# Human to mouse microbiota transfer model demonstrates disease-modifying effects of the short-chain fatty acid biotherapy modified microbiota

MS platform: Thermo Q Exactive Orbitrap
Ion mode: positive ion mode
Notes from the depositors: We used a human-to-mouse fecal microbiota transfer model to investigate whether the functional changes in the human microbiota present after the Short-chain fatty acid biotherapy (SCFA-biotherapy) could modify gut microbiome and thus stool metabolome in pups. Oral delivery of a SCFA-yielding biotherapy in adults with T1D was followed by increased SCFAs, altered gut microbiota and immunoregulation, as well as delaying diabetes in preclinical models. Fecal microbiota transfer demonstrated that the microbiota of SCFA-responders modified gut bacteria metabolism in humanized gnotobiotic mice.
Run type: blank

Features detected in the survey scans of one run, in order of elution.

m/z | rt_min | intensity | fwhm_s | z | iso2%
346.259 | 3.50 | 1.2e5 | 6 | - | -
201.176 | 3.51 | 1.4e5 | 11 | - | -
139.095 | 3.51 | 9.2e4 | 16 | - | -
361.332 | 3.53 | 2.7e5 | 30 | - | -
112.120 | 3.53 | 2.6e5 | 65 | - | -
316.285 | 3.53 | 2.4e5 | 34 | - | -
287.205 | 3.53 | 1.3e5 | 9 | - | -
180.102 | 3.53 | 1.1e5 | 21 | - | -
348.347 | 3.54 | 4.0e5 | 71 | - | -
358.235 | 3.54 | 1.1e5 | 14 | - | -
208.170 | 3.54 | 8.9e4 | 13 | - | -
347.316 | 3.56 | 2.6e5 | 38 | - | -
332.263 | 3.56 | 1.3e5 | 7 | - | -
91.929 | 3.56 | 9.3e4 | 18 | - | -
437.374 | 3.58 | 4.0e5 | 42 | - | -
267.172 | 3.58 | 2.8e5 | 33 | - | -
154.087 | 3.58 | 1.1e5 | 27 | - | -
259.205 | 3.58 | 9.4e4 | 7 | - | -
285.202 | 3.58 | 9.3e4 | 6 | - | -
289.228 | 3.59 | 2.9e5 | 9 | - | -
382.295 | 3.59 | 2.6e5 | 18 | - | -
298.238 | 3.59 | 1.8e5 | 19 | - | -
280.176 | 3.59 | 1.2e5 | 10 | - | -
319.227 | 3.59 | 1.2e5 | 6 | - | -
297.243 | 3.59 | 1.1e5 | 19 | - | -
336.328 | 3.59 | 1.1e5 | 6 | - | -
227.086 | 3.59 | 1.0e5 | 18 | - | -
141.139 | 3.59 | 9.8e4 | 10 | - | -
153.091 | 3.59 | 8.6e4 | 9 | - | -
334.332 | 3.61 | 1.7e5 | 25 | - | -
310.238 | 3.61 | 1.6e5 | 29 | - | -
271.227 | 3.61 | 1.5e5 | 24 | - | -
262.144 | 3.61 | 1.5e5 | 14 | - | -
220.133 | 3.61 | 1.2e5 | 11 | - | -
288.253 | 3.62 | 4.1e5 | 41 | - | -
130.098 | 3.62 | 1.3e5 | 54 | - | -
110.071 | 3.62 | 1.2e5 | 16 | - | -
302.249 | 3.62 | 1.0e5 | 11 | - | -
337.238 | 3.64 | 3.0e5 | 13 | - | -
354.264 | 3.64 | 2.8e5 | 23 | - | -
219.196 | 3.64 | 2.8e5 | 19 | - | -
350.327 | 3.64 | 2.3e5 | 52 | - | -
455.383 | 3.64 | 2.3e5 | 56 | - | -
441.370 | 3.64 | 1.9e5 | 24 | - | -
323.222 | 3.64 | 1.7e5 | 10 | - | -
252.929 | 3.64 | 1.6e5 | 18 | - | -
679.572 | 3.64 | 1.5e5 | 32 | - | -
113.060 | 3.64 | 1.3e5 | 21 | - | -
724.569 | 3.64 | 1.2e5 | 9 | - | -
119.086 | 3.64 | 1.2e5 | 15 | - | -
399.395 | 3.64 | 1.1e5 | 22 | - | -
456.353 | 3.64 | 8.9e4 | 26 | - | -
306.192 | 3.65 | 1.9e5 | 22 | - | -
329.006 | 3.65 | 1.7e5 | 24 | - | -
111.121 | 3.65 | 1.4e5 | 22 | - | -
290.277 | 3.65 | 1.3e5 | 21 | - | -
305.161 | 3.65 | 1.2e5 | 6 | - | -
225.186 | 3.65 | 1.1e5 | 11 | - | -
376.306 | 3.67 | 2.1e5 | 21 | - | -
121.029 | 3.67 | 2.0e5 | 26 | - | -
158.118 | 3.67 | 1.2e5 | 30 | - | -
316.212 | 3.67 | 1.2e5 | 11 | - | -
286.201 | 3.67 | 1.1e5 | 6 | - | -
351.753 | 3.68 | 2.6e5 | 6 | - | -
163.112 | 3.68 | 1.4e5 | 26 | - | -
284.295 | 3.68 | 1.4e5 | 35 | - | -
256.059 | 3.68 | 1.4e5 | 61 | - | -
269.175 | 3.68 | 1.2e5 | 13 | - | -
383.400 | 3.68 | 1.1e5 | 27 | - | -
219.087 | 3.70 | 3.4e5 | 17 | - | -
277.180 | 3.70 | 3.3e5 | 45 | - | -
275.258 | 3.70 | 3.1e5 | 41 | - | -
320.244 | 3.70 | 2.8e5 | 23 | - | -
239.163 | 3.70 | 1.7e5 | 14 | - | -
332.263 | 3.70 | 1.4e5 | 17 | - | -
289.259 | 3.70 | 1.3e5 | 16 | - | -
270.207 | 3.70 | 1.1e5 | 6 | - | -
297.083 | 3.70 | 1.1e5 | 31 | - | -
310.204 | 3.70 | 1.1e5 | 22 | - | -
180.087 | 3.70 | 9.8e4 | 17 | - | -
276.217 | 3.71 | 4.1e5 | 19 | - | -
185.154 | 3.71 | 3.4e5 | 25 | - | -
227.200 | 3.71 | 2.1e5 | 26 | - | -
407.270 | 3.71 | 2.1e5 | 45 | - | -
293.161 | 3.71 | 1.7e5 | 28 | - | -
354.243 | 3.71 | 1.5e5 | 26 | - | -
223.108 | 3.71 | 1.5e5 | 12 | - | -
307.304 | 3.71 | 1.5e5 | 22 | - | -
187.133 | 3.71 | 1.5e5 | 6 | - | -
364.285 | 3.71 | 1.5e5 | 6 | - | -
286.274 | 3.71 | 1.5e5 | 17 | - | -
294.207 | 3.71 | 1.4e5 | 27 | - | -
338.269 | 3.71 | 1.1e5 | 15 | - | -
98.071 | 3.71 | 1.0e5 | 15 | - | -
325.221 | 3.73 | 3.9e5 | 33 | - | -
237.185 | 3.73 | 3.0e5 | 67 | - | -
236.222 | 3.73 | 2.7e5 | 20 | - | -
334.286 | 3.73 | 2.5e5 | 39 | - | -
222.170 | 3.73 | 2.3e5 | 10 | - | -
266.233 | 3.73 | 2.1e5 | 18 | - | -
